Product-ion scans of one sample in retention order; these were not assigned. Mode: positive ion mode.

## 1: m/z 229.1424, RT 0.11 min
211.123 <100>; 147.053 <41>; 129.104 <33>; 193.079 <11>; 111.082 <5>; 141.152 <5>

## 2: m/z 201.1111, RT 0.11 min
183.089 <100>; 129.051 <94>; 111.070 <26>; 169.009 <13>; 147.066 <6>; 101.129 <4>; 173.059 <4>; 155.039 <3>

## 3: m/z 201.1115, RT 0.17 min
129.109 <100>; 183.145 <100>; 111.122 <30>; 169.022 <19>; 147.121 <7>; 173.091 <5>; 155.020 <4>

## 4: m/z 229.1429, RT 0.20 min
211.158 <100>; 147.095 <45>; 129.101 <36>; 193.138 <12>; 111.104 <8>; 141.105 <5>

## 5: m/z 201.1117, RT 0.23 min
129.047 <100>; 183.066 <94>; 111.078 <28>; 169.036 <14>; 147.056 <7>; 173.040 <6>; 154.998 <5>; 101.070 <5>

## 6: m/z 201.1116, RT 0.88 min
129.104 <100>; 183.114 <98>; 111.128 <30>; 169.020 <18>; 147.090 <7>; 173.023 <5>; 155.023 <4>

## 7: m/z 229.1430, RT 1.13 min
211.184 <100>; 147.091 <45>; 129.101 <35>; 193.146 <13>; 111.117 <7>; 141.129 <6>

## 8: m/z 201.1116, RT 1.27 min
129.102 <100>; 183.130 <95>; 111.085 <29>; 168.991 <12>; 147.071 <8>; 101.114 <4>; 172.992 <3>

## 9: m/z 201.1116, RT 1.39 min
129.074 <100>; 183.115 <100>; 111.082 <29>; 169.022 <15>; 147.107 <8>; 101.119 <4>; 155.112 <4>; 173.006 <3>

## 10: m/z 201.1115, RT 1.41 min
129.065 <100>; 183.099 <99>; 111.089 <29>; 169.002 <13>; 147.063 <7>; 154.986 <4>; 173.005 <4>

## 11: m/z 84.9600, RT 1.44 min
57.083 <100>; 67.130 <78>; 56.148 <13>; 55.130 <6>

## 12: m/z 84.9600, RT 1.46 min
57.179 <100>; 67.120 <70>; 71.172 <10>; 55.025 <7>; 64.019 <4>

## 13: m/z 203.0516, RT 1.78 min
143.098 <100>; 82.979 <27>; 185.100 <24>; 81.008 <12>; 171.177 <11>; 113.055 <5>; 134.967 <4>

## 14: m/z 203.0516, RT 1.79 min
143.083 <100>; 185.194 <25>; 157.070 <8>; 81.059 <7>; 83.026 <7>; 120.009 <3>

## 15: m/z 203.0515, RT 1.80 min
143.003 <100>; 185.124 <17>; 113.140 <5>; 159.029 <4>

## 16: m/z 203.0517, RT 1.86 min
143.012 <100>; 185.069 <21>; 83.109 <11>; 171.034 <5>; 113.064 <5>

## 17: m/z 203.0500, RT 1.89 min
142.997 <100>; 184.991 <27>; 113.107 <18>; 158.102 <9>; 172.993 <4>

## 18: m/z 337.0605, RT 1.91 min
203.111 <100>; 247.077 <88>; 204.019 <72>; 217.072 <65>; 279.105 <62>; 175.089 <22>; 233.098 <22>; 291.116 <14>; 293.138 <13>; 221.065 <11>; 132.008 <8>; 138.079 <7>; 275.111 <5>; 146.010 <4>; 178.025 <4>; 235.075 <3>; 277.100 <3>; 160.067 <3>

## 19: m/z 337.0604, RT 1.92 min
203.112 <100>; 247.113 <89>; 204.039 <67>; 217.089 <63>; 279.114 <60>; 175.076 <22>; 233.108 <19>; 291.121 <14>; 293.155 <12>; 221.100 <11>; 132.049 <7>; 275.141 <7>; 138.106 <7>; 146.073 <5>; 178.046 <4>; 235.151 <4>

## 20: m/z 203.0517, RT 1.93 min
143.040 <100>; 185.055 <76>; 113.055 <24>; 175.154 <22>; 186.015 <12>; 157.143 <9>; 158.004 <6>; 159.114 <5>; 83.097 <5>; 173.159 <5>; 130.144 <4>; 146.092 <3>

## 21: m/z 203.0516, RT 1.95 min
143.036 <100>; 185.108 <58>; 158.197 <42>; 116.155 <21>; 159.081 <19>; 172.222 <14>; 175.033 <8>; 171.192 <8>; 160.046 <6>

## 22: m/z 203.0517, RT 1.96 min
158.154 <100>; 172.105 <96>; 133.117 <45>; 143.090 <15>; 185.153 <14>; 175.092 <3>

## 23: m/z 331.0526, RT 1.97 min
287.100 <100>; 269.145 <31>; 225.098 <11>; 251.089 <3>

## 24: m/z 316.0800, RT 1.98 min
182.095 <100>; 239.226 <46>; 271.194 <16>; 256.284 <15>; 211.214 <14>; 253.257 <14>; 195.195 <8>; 225.255 <7>; 213.244 <4>; 207.196 <4>

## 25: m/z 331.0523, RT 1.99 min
287.133 <100>; 269.107 <24>; 225.104 <12>

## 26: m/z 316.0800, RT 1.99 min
239.138 <100>; 256.239 <39>; 271.160 <34>; 211.158 <31>; 253.200 <31>; 154.127 <24>; 258.159 <21>; 136.181 <19>; 195.115 <18>; 156.157 <17>; 225.163 <15>; 181.204 <13>; 183.108 <12>; 255.244 <10>; 213.165 <10>; 207.123 <9>; 163.186 <9>; 168.137 <8>; 240.110 <6>; 199.075 <5>; 166.149 <4>

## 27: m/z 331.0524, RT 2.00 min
287.097 <100>; 269.073 <33>; 225.037 <14>; 287.715 <5>

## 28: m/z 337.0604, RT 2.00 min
203.136 <100>; 247.126 <92>; 204.055 <76>; 217.124 <64>; 279.148 <60>; 175.110 <20>; 233.127 <18>; 291.150 <14>; 293.193 <12>; 221.107 <11>; 132.046 <8>; 138.115 <6>; 275.165 <6>; 146.063 <5>; 178.046 <4>; 160.116 <4>

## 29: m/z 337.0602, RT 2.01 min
203.042 <100>; 247.082 <94>; 204.004 <74>; 217.071 <66>; 279.091 <62>; 175.059 <24>; 233.091 <21>; 291.080 <15>; 293.156 <12>; 221.080 <12>; 132.021 <8>; 138.052 <7>; 275.117 <6>; 146.070 <5>; 248.152 <4>; 177.927 <4>; 160.019 <4>; 280.115 <3>; 319.091 <3>

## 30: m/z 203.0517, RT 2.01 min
172.156 <100>; 158.208 <97>; 116.045 <57>; 143.102 <54>; 133.179 <42>; 185.192 <42>; 186.130 <10>; 130.006 <8>; 125.140 <8>; 160.176 <8>; 175.193 <6>; 132.054 <4>; 142.059 <4>; 180.086 <4>; 146.057 <3>

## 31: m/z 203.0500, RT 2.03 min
172.189 <100>; 143.022 <94>; 158.164 <58>; 116.118 <46>; 185.166 <36>; 133.081 <33>; 88.079 <32>; 175.073 <21>; 83.115 <17>; 159.101 <8>; 144.148 <6>; 132.162 <6>; 72.069 <5>; 88.992 <5>; 168.110 <3>

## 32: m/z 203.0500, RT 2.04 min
143.101 <100>; 158.203 <87>; 185.159 <64>; 100.102 <38>; 113.140 <19>; 157.146 <13>; 175.027 <12>; 173.040 <8>; 81.072 <7>; 145.996 <7>; 83.100 <5>

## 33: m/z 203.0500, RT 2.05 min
143.073 <100>; 185.099 <85>; 172.160 <85>; 100.127 <31>; 146.092 <12>; 175.091 <9>; 156.954 <8>; 186.955 <7>; 159.999 <7>; 166.998 <6>; 144.028 <5>; 186.124 <5>; 81.099 <5>; 171.081 <4>; 113.062 <4>; 177.105 <4>; 129.959 <4>; 128.141 <4>; 98.957 <4>; 132.079 <3>; 85.013 <3>

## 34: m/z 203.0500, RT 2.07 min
143.123 <100>; 158.169 <95>; 185.028 <93>; 116.128 <54>; 115.106 <31>; 175.138 <17>; 130.093 <16>; 186.080 <7>; 103.099 <5>; 132.004 <4>; 144.119 <3>; 113.123 <3>; 142.184 <3>

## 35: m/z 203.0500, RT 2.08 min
172.213 <100>; 143.137 <74>; 185.128 <69>; 116.151 <55>; 115.149 <27>; 133.137 <24>; 175.144 <18>; 186.210 <17>; 83.073 <17>; 171.215 <14>; 113.044 <13>; 118.005 <11>; 140.107 <9>; 166.964 <7>; 105.141 <4>; 159.191 <4>

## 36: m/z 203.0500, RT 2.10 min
143.066 <100>; 185.136 <83>; 158.171 <47>; 88.097 <35>; 133.139 <27>; 141.161 <15>; 130.095 <12>; 188.164 <11>; 131.082 <8>; 126.987 <5>; 160.117 <5>; 114.133 <5>; 113.120 <5>; 175.045 <4>; 174.101 <4>; 146.100 <4>; 150.099 <3>; 186.235 <3>; 184.102 <3>

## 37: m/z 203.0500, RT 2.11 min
142.933 <100>; 172.181 <49>; 185.168 <44>; 116.154 <36>; 159.122 <15>; 167.088 <12>; 134.166 <9>; 131.169 <6>; 131.911 <5>; 125.968 <4>; 174.999 <4>; 172.997 <3>; 161.170 <3>

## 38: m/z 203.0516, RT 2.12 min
143.069 <100>; 158.179 <73>; 185.080 <71>; 172.120 <63>; 133.127 <28>; 115.077 <22>; 186.056 <19>; 175.035 <13>; 125.168 <9>; 130.168 <8>; 155.167 <7>; 82.963 <6>; 113.139 <6>; 129.121 <5>; 188.237 <4>; 146.079 <3>

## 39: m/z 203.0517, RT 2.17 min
172.116 <100>; 143.155 <96>; 185.098 <62>; 158.130 <48>; 116.148 <48>; 100.136 <44>; 133.153 <31>; 126.146 <31>; 186.084 <28>; 113.149 <16>; 130.146 <16>; 119.125 <14>; 131.986 <7>; 109.102 <6>; 146.117 <5>; 159.110 <4>; 102.129 <4>

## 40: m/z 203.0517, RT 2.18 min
172.201 <100>; 185.099 <87>; 143.126 <68>; 158.068 <62>; 125.139 <34>; 115.144 <32>; 100.128 <22>; 132.142 <19>; 160.176 <18>; 186.200 <16>; 130.138 <12>; 175.025 <10>; 143.915 <6>; 158.983 <4>; 86.116 <4>; 184.151 <3>; 171.026 <3>; 129.087 <3>; 161.198 <3>

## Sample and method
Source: Homo sapiens
Instrument: LTQ Orbitrap Velos (Thermo Scientific)
Material: maternal plasma
Project: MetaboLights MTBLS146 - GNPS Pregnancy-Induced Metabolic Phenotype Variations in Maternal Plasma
